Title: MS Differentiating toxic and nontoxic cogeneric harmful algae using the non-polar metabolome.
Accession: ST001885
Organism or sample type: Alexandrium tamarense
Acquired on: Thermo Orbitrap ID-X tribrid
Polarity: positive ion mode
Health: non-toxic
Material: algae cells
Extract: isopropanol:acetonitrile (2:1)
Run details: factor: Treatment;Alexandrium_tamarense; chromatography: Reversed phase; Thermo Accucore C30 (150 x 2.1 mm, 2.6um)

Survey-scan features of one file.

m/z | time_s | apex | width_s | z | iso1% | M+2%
546.876 | 109 | 4.0e5 | 3 | - | - | -
568.387 | 109 | 3.8e5 | 4 | 2 | 72 | -
544.363 | 109 | 2.0e6 | 3 | 1 | 38 | 20
698.426 | 109 | 8.2e5 | 7 | 1 | 44 | 8
524.361 | 109 | 4.8e5 | 5 | 2 | 75 | -
704.401 | 109 | 4.5e5 | 4 | 1 | 44 | -
1030.688 | 110 | 5.6e5 | 3 | 1 | 53 | 21
995.541 | 110 | 4.9e5 | 6 | - | - | -
588.411 | 110 | 4.3e5 | 4 | 1 | 38 | -
746.526 | 110 | 3.7e5 | 3 | 1 | 41 | -
564.390 | 110 | 1.1e6 | 3 | 1 | 43 | -
986.662 | 110 | 8.7e5 | 3 | 1 | 52 | 18
702.500 | 110 | 7.8e5 | 3 | 1 | 46 | -
326.378 | 110 | 6.1e5 | 3 | 1 | 29 | -
502.348 | 110 | 5.5e5 | 4 | 2 | 65 | -
658.474 | 111 | 1.3e6 | 3 | 1 | 36 | -
942.636 | 111 | 1.2e6 | 3 | 1 | 54 | 14
679.276 | 111 | 1.0e6 | 3 | 1 | 46 | -
480.335 | 111 | 6.8e5 | 3 | 2 | 50 | -
448.291 | 111 | 4.2e5 | 3 | - | - | -
520.384 | 112 | 3.4e6 | 3 | 1 | 27 | -
854.584 | 112 | 2.4e6 | 3 | 1 | 48 | 13
614.447 | 112 | 2.1e6 | 3 | 1 | 36 | -
898.610 | 112 | 1.6e6 | 4 | 1 | 50 | 15
284.331 | 112 | 1.5e6 | 3 | 1 | 21 | -
518.369 | 112 | 6.7e5 | 3 | 1 | 29 | -
886.568 | 112 | 3.9e5 | 9 | - | - | -
570.421 | 112 | 3.2e6 | 3 | 1 | 30 | 5
810.558 | 112 | 3.0e6 | 3 | 1 | 39 | 10
837.440 | 112 | 7.9e5 | 5 | 1 | 49 | -
699.372 | 112 | 4.6e5 | 2 | 1 | 32 | -
343.332 | 112 | 3.8e5 | 4 | - | - | -
526.395 | 113 | 2.8e6 | 4 | 1 | 25 | -
711.372 | 113 | 1.1e6 | 4 | 1 | 39 | 9
766.531 | 113 | 3.1e6 | 4 | 1 | 48 | 12
683.423 | 113 | 1.1e6 | 3 | 1 | 37 | -
614.426 | 113 | 8.8e5 | 6 | 1 | 35 | -
706.416 | 113 | 8.1e5 | 4 | 1 | 30 | -
620.437 | 113 | 5.6e5 | 4 | 1 | 30 | -
510.400 | 113 | 3.7e5 | 3 | - | - | -
722.505 | 114 | 3.4e6 | 3 | 1 | 44 | 12
482.369 | 114 | 1.8e6 | 4 | 1 | 26 | -
307.227 | 114 | 1.4e6 | 3 | 1 | 22 | -
512.356 | 114 | 1.1e6 | 3 | 1 | 30 | -
832.484 | 114 | 1.1e6 | 20 | - | - | -
648.432 | 114 | 4.9e5 | 4 | 1 | 42 | -
352.285 | 114 | 4.9e5 | 4 | 1 | 24 | -
534.400 | 114 | 4.6e5 | 3 | - | - | -
630.479 | 114 | 4.6e5 | 3 | - | - | -
466.374 | 114 | 3.9e5 | 4 | - | - | -
626.426 | 114 | 2.0e6 | 3 | 1 | 40 | -
701.246 | 114 | 1.0e6 | 3 | 1 | 55 | -
418.353 | 114 | 5.9e5 | 6 | - | - | -
443.298 | 114 | 5.0e5 | 3 | - | - | -
1282.371 | 114 | 3.9e5 | 2 | - | - | -
908.500 | 115 | 1.1e6 | 3 | 1 | 44 | 17
582.364 | 115 | 7.9e5 | 3 | 1 | 35 | -
586.452 | 115 | 6.5e5 | 3 | 1 | 34 | -
1265.373 | 115 | 5.9e5 | 3 | 1 | 69 | -
848.479 | 115 | 5.2e5 | 24 | - | - | -
702.442 | 115 | 3.9e5 | 7 | - | - | -
590.426 | 115 | 3.6e6 | 4 | 1 | 37 | 7
542.426 | 115 | 8.4e5 | 3 | - | - | -
365.248 | 115 | 5.7e5 | 4 | 1 | 28 | -
474.358 | 115 | 4.4e5 | 3 | - | - | -
646.416 | 116 | 1.4e6 | 4 | 1 | 54 | -
726.458 | 116 | 1.3e6 | 5 | 1 | 51 | 23
438.343 | 116 | 1.1e6 | 5 | - | - | -
834.500 | 116 | 7.4e5 | 11 | 1 | 56 | 18
498.400 | 116 | 7.2e5 | 3 | - | - | -
830.469 | 116 | 6.7e5 | 6 | 1 | 67 | -
618.421 | 116 | 6.3e5 | 3 | 1 | 32 | -
704.422 | 116 | 4.3e5 | 3 | - | - | -
643.204 | 116 | 3.9e5 | 3 | - | - | -
546.400 | 116 | 3.1e6 | 4 | 1 | 30 | -
685.251 | 116 | 2.6e6 | 4 | 1 | 48 | 14
391.263 | 116 | 1.8e6 | 2 | 1 | 26 | -
625.193 | 116 | 1.6e6 | 4 | 1 | 42 | 14
642.220 | 116 | 1.1e6 | 3 | 1 | 37 | -
604.406 | 116 | 1.1e6 | 3 | - | - | -
730.441 | 116 | 1.1e6 | 3 | 1 | 37 | -
1249.379 | 116 | 1.0e6 | 3 | 1 | 103 | 56
647.175 | 116 | 9.5e5 | 4 | 1 | 48 | -
402.358 | 116 | 9.5e5 | 3 | 1 | 29 | -
360.362 | 116 | 8.8e5 | 3 | 1 | 30 | -
742.474 | 116 | 8.4e5 | 3 | 1 | 41 | -
454.374 | 116 | 6.7e5 | 3 | 1 | 28 | -
714.458 | 116 | 6.1e5 | 6 | - | - | -
670.251 | 116 | 6.1e5 | 3 | 1 | 45 | -
952.578 | 116 | 5.2e5 | 4 | 1 | 59 | -
662.448 | 116 | 4.8e5 | 4 | - | - | -
850.531 | 116 | 4.8e5 | 7 | - | - | -
502.374 | 117 | 2.4e6 | 3 | 1 | 28 | -
660.432 | 117 | 1.2e6 | 3 | 1 | 34 | -
760.542 | 117 | 8.9e5 | 3 | 1 | 44 | -
666.220 | 117 | 8.8e5 | 4 | 1 | 39 | 17
410.348 | 117 | 4.9e5 | 3 | - | - | -
910.552 | 117 | 4.8e5 | 16 | - | - | -
908.552 | 117 | 3.8e5 | 3 | 1 | 60 | -
740.458 | 117 | 3.8e5 | 6 | - | - | -
864.525 | 117 | 3.8e5 | 5 | - | - | -
716.516 | 118 | 1.7e6 | 3 | 1 | 41 | 9
458.348 | 118 | 1.6e6 | 3 | 1 | 25 | -
486.379 | 118 | 4.7e5 | 4 | 1 | 27 | -
414.321 | 118 | 3.7e6 | 3 | 1 | 25 | -
656.416 | 118 | 1.4e6 | 3 | 1 | 47 | -
456.368 | 118 | 1.2e6 | 2 | 1 | 26 | -
688.463 | 118 | 1.1e6 | 3 | 1 | 33 | 14
337.237 | 118 | 8.6e5 | 3 | - | - | -
470.384 | 118 | 7.3e5 | 3 | - | - | -
394.316 | 118 | 7.0e5 | 3 | 1 | 28 | -
373.253 | 118 | 6.4e5 | 3 | - | - | -
839.455 | 118 | 5.6e5 | 4 | 1 | 37 | -
691.471 | 118 | 5.2e5 | 4 | 1 | 52 | -
442.353 | 118 | 4.6e5 | 3 | - | - | -
689.458 | 118 | 4.4e5 | 3 | 1 | 33 | -
365.269 | 118 | 3.9e5 | 3 | - | - | -
386.290 | 118 | 3.9e5 | 2 | - | - | -
672.489 | 119 | 3.5e6 | 3 | 1 | 39 | -
752.494 | 119 | 1.0e6 | 4 | 1 | 50 | -
357.242 | 119 | 9.3e5 | 4 | 1 | 23 | -
630.421 | 119 | 8.8e5 | 3 | - | - | -
402.300 | 119 | 7.6e5 | 2 | - | - | -
638.426 | 119 | 7.1e5 | 3 | 1 | 37 | -
325.358 | 119 | 7.1e5 | 3 | 1 | 22 | -
369.263 | 119 | 6.8e5 | 3 | - | - | -
341.248 | 119 | 6.2e5 | 7 | 1 | 29 | -
833.488 | 119 | 5.5e5 | 15 | - | - | -
896.573 | 119 | 4.7e5 | 8 | - | - | -
850.495 | 119 | 4.7e5 | 12 | - | - | -
628.406 | 119 | 1.1e6 | 3 | 1 | 40 | -
562.395 | 119 | 1.1e6 | 3 | 1 | 35 | -
698.447 | 119 | 5.5e5 | 8 | - | - | -
686.448 | 120 | 1.3e6 | 4 | 1 | 40 | -
644.437 | 120 | 5.5e5 | 10 | 1 | 37 | -
840.477 | 120 | 2.8e6 | 3 | 1 | 52 | 11
1001.722 | 120 | 2.7e6 | 2 | 1 | 53 | 19
908.652 | 120 | 6.2e5 | 4 | 1 | 40 | -
911.556 | 120 | 4.6e5 | 8 | - | - | -
658.416 | 120 | 4.4e5 | 4 | - | - | -
692.494 | 120 | 3.9e5 | 6 | - | - | -
864.626 | 121 | 9.0e5 | 4 | - | - | -
493.476 | 121 | 5.8e5 | 3 | - | - | -
934.568 | 121 | 5.6e5 | 15 | - | - | -
738.458 | 121 | 5.5e5 | 4 | 1 | 68 | -
672.417 | 121 | 3.8e5 | 3 | - | - | -
648.891 | 121 | 2.6e6 | 3 | - | - | -
820.599 | 121 | 1.9e6 | 3 | 1 | 38 | -
652.442 | 121 | 1.9e6 | 4 | 1 | 61 | -
536.324 | 121 | 1.1e6 | 3 | - | - | -
545.366 | 121 | 9.5e5 | 3 | - | - | -
894.558 | 121 | 8.1e5 | 23 | - | - | -
642.421 | 121 | 7.8e5 | 7 | 1 | 43 | -
613.389 | 121 | 7.7e5 | 3 | - | - | -
173.449 | 121 | 6.4e5 | 5 | - | - | -
739.441 | 121 | 5.0e5 | 4 | - | - | -
1278.745 | 122 | 2.4e6 | 3 | 1 | 77 | 42
776.573 | 122 | 2.3e6 | 3 | 1 | 33 | -
662.448 | 122 | 1.8e6 | 3 | 1 | 34 | -
963.567 | 122 | 1.7e6 | 2 | 2 | 116 | -
728.425 | 122 | 1.5e6 | 4 | 1 | 43 | -
535.321 | 122 | 1.5e6 | 3 | - | - | -
173.448 | 122 | 8.7e5 | 2 | - | - | -
630.379 | 122 | 8.6e5 | 3 | - | - | -
570.358 | 122 | 8.0e5 | 3 | - | - | -
744.432 | 122 | 7.5e5 | 3 | - | - | -
1078.559 | 122 | 4.8e5 | 3 | - | - | -
672.432 | 122 | 3.7e5 | 9 | - | - | -
604.406 | 123 | 3.2e6 | 3 | 1 | 46 | -
732.547 | 123 | 2.8e6 | 3 | 1 | 49 | -
752.473 | 123 | 2.2e6 | 4 | 1 | 64 | -
632.437 | 123 | 6.1e5 | 3 | 1 | 60 | -
571.361 | 123 | 5.5e5 | 3 | - | - | -
580.343 | 123 | 4.8e5 | 3 | - | - | -
684.351 | 123 | 4.1e5 | 2 | - | - | -
602.426 | 123 | 3.2e6 | 6 | 1 | 46 | -
656.437 | 123 | 2.6e6 | 4 | 1 | 38 | -
501.340 | 123 | 1.6e6 | 3 | 1 | 21 | -
766.489 | 123 | 1.2e6 | 4 | 1 | 56 | -
726.479 | 123 | 1.1e6 | 6 | - | - | -
694.453 | 123 | 9.7e5 | 5 | 1 | 42 | -
654.458 | 123 | 9.0e5 | 4 | - | - | -
526.431 | 123 | 7.1e5 | 6 | - | - | -
760.500 | 123 | 6.3e5 | 3 | - | - | -
732.432 | 123 | 6.0e5 | 3 | - | - | -
852.478 | 123 | 5.3e5 | 3 | - | - | -
1306.776 | 123 | 4.6e5 | 3 | 1 | 105 | -
908.573 | 123 | 4.4e5 | 20 | - | - | -
604.442 | 123 | 4.4e5 | 5 | - | - | -
724.463 | 123 | 4.2e5 | 6 | - | - | -
592.405 | 123 | 4.1e5 | 6 | - | - | -
524.416 | 123 | 3.9e5 | 4 | - | - | -
353.389 | 124 | 2.2e6 | 3 | 1 | 22 | -
658.453 | 124 | 1.4e6 | 3 | 1 | 39 | -
630.421 | 124 | 1.1e6 | 9 | 1 | 32 | -
666.458 | 124 | 1.1e6 | 3 | - | - | -
718.468 | 124 | 7.3e5 | 4 | 1 | 42 | -
668.437 | 124 | 7.1e5 | 5 | 1 | 34 | -
700.463 | 124 | 5.8e5 | 5 | 1 | 37 | -
654.348 | 124 | 5.3e5 | 3 | - | - | -
